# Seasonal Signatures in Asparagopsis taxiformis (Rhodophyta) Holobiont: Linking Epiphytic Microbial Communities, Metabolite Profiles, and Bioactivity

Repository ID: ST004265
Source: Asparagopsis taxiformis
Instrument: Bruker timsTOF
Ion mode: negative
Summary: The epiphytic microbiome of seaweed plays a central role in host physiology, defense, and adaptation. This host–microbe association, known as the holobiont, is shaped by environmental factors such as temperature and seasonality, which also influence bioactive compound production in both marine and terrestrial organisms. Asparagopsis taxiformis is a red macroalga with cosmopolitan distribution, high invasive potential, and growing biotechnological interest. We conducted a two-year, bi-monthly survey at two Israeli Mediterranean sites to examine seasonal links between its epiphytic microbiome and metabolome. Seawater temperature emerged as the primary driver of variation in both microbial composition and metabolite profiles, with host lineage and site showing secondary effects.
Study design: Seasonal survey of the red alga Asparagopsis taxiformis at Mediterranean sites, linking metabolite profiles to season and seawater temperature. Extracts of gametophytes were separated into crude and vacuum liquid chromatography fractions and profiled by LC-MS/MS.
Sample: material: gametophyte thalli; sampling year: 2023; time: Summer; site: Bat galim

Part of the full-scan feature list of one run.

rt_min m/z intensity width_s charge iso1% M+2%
11.21 616.4804 2.0e3 11 - - -
11.21 852.5562 1.7e3 6 - - -
11.21 994.4112 1.4e3 11 - - -
11.21 634.5182 1.4e3 8 - - -
11.23 598.5419 2.8e3 11 - - -
11.23 570.5098 1.7e3 7 - - -
11.25 589.4684 2.1e3 6 - - -
11.25 575.4319 1.7e3 8 - - -
11.27 807.5269 2.4e3 10 - - -
11.33 485.2640 2.3e3 5 - - -
11.33 320.9986 1.6e3 10 - - -
11.33 487.2615 1.4e3 5 - - -
11.38 326.2708 1.8e3 5 - - -
11.42 640.3034 3.1e3 9 - - -
11.42 476.2763 2.1e3 12 - - -
11.42 496.2824 2.1e3 9 - - -
11.42 391.0215 1.5e3 9 - - -
11.44 405.0372 1.5e3 5 - - -
11.44 556.3025 1.3e3 5 - - -
11.46 695.4288 2.3e3 12 - - -
11.50 517.2902 1.3e3 11 - - -
11.52 379.3586 3.0e3 13 - - -
11.56 720.2962 1.7e3 6 - - -
11.60 236.1058 1.1e3 9 - - -
11.67 331.2856 1.3e3 10 - - -
11.69 240.9087 3.1e3 12 - - -
11.69 376.8569 2.9e3 10 - - -
11.69 378.8528 2.7e3 7 - - -
11.69 318.8860 2.2e3 10 - - -
11.69 316.8902 2.1e3 13 - - -
11.69 180.9409 2.1e3 12 - - -
11.71 178.9455 2.9e3 14 - - -
11.71 154.9477 2.7e3 52 - - -
11.71 176.9497 2.7e3 20 - - -
11.71 239.9121 2.2e3 10 - - -
11.71 100.9680 2.1e3 14 - - -
11.71 374.8613 2.0e3 8 - - -
11.71 382.8400 1.2e3 6 - - -
11.72 314.8938 1.9e3 9 - - -
11.74 959.5735 1.3e3 7 - - -
11.78 158.9390 1.5e3 8 - - -
11.79 134.9734 2.2e3 60 - - -
11.81 180.9266 2.1e3 16 - - -
11.92 354.8603 1.5e3 12 - - -
11.94 188.9056 2.3e3 29 - - -
11.98 116.9727 1.4e3 16 - - -
11.98 120.9489 1.4e3 8 - - -
12.00 556.7975 1.5e3 8 - - -
12.03 114.9345 1.8e3 44 - - -
12.03 498.8209 1.2e3 9 - - -
12.05 145.9711 1.3e3 13 - - -
12.07 534.8181 1.6e3 30 - - -
12.07 791.7413 1.6e3 16 - - -
12.07 668.7700 1.5e3 25 - - -
12.07 500.8178 1.2e3 11 - - -
12.10 758.7539 1.7e3 22 - - -
12.10 694.7629 1.6e3 22 - - -
12.10 946.6657 1.2e3 12 - - -
12.12 351.8915 2.0e3 28 - - -
12.12 428.8551 1.8e3 34 - - -
12.12 768.7372 1.5e3 13 - - -
12.12 852.7146 1.5e3 11 - - -
12.12 520.8267 1.2e3 18 - - -
12.12 593.8067 1.2e3 14 - - -
12.14 930.6914 3.1e3 24 - - -
12.14 779.7315 1.5e3 18 - - -
12.14 414.8661 1.3e3 10 - - -
12.14 864.7188 1.2e3 10 - - -
12.16 522.8074 3.0e3 35 - - -
12.16 738.7595 2.6e3 24 - - -
12.16 746.7478 2.3e3 20 - - -
12.16 401.3710 2.2e3 21 - - -
12.16 567.8035 2.1e3 22 - - -
12.16 652.7904 1.9e3 24 - - -
12.16 646.7871 1.8e3 26 - - -
12.16 474.8489 1.8e3 38 - - -
12.16 690.7609 1.7e3 25 - - -
12.16 785.7354 1.5e3 9 - - -
12.16 368.3852 1.5e3 16 - - -
12.18 160.9497 2.5e3 42 - - -
12.18 693.7646 2.4e3 24 - - -
12.18 840.7007 2.2e3 28 - - -
12.18 166.9577 2.0e3 56 - - -
12.18 348.3891 1.9e3 23 - - -
12.18 743.7440 1.6e3 13 - - -
12.18 303.9103 1.4e3 15 - - -
12.18 799.7283 1.3e3 7 - - -
12.18 838.7206 1.1e3 9 - - -
12.18 681.7539 1.1e3 4 - - -
12.19 771.7446 2.5e3 19 - - -
12.19 641.7800 2.1e3 27 - - -
12.19 732.7539 1.8e3 19 - - -
12.19 648.7692 1.5e3 22 - - -
12.19 735.7548 1.5e3 16 - - -
12.19 654.7875 1.4e3 8 - - -
12.21 310.9357 3.1e3 52 - - -
12.21 726.7497 3.1e3 21 - - -
12.21 673.7676 3.0e3 24 - - -
12.21 562.8012 2.8e3 36 - - -
12.21 662.7704 2.3e3 32 - - -
